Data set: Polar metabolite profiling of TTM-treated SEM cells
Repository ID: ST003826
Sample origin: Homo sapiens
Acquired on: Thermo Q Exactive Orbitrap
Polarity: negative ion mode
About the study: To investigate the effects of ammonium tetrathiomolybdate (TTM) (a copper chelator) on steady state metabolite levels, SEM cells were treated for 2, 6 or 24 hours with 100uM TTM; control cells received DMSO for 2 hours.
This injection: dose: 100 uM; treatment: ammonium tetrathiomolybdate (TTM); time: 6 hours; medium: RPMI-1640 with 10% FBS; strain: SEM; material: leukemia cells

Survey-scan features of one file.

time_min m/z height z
5.69 105.020 6.0e5 -
5.71 277.989 2.3e6 -
5.71 791.014 1.8e6 -
5.71 139.023 1.3e6 -
5.71 206.989 1.1e6 -
5.71 76.748 6.3e5 -
5.73 307.003 2.2e6 -
5.73 319.003 8.6e5 -
5.73 88.107 6.5e5 -
5.75 310.976 1.1e6 -
5.79 154.996 1.9e6 -
5.79 149.045 9.5e5 -
5.79 178.987 7.4e5 -
5.79 245.971 7.2e5 -
5.81 98.993 6.4e5 -
5.83 333.018 8.2e5 -
5.84 100.040 8.7e5 -
5.86 306.970 2.3e6 -
5.86 394.900 7.8e5 -
5.86 115.076 6.8e5 -
5.86 273.005 6.5e5 -
5.88 822.910 2.6e6 -
5.88 625.950 2.2e6 -
5.88 429.935 1.6e6 -
5.90 321.062 2.0e6 -
5.92 157.061 8.7e5 -
5.92 269.031 6.6e5 -
5.96 159.029 1.4e6 -
5.96 154.057 9.8e5 -
5.96 494.889 8.9e5 -
5.96 124.986 7.2e5 -
5.96 490.952 7.1e5 -
5.96 257.959 6.8e5 -
5.96 87.045 5.2e5 -
6.00 155.009 1.1e6 -
6.00 123.986 6.8e5 -
6.02 243.989 6.7e5 -
6.04 307.003 1.7e6 -
6.04 152.984 8.4e5 -
6.04 301.056 7.1e5 -
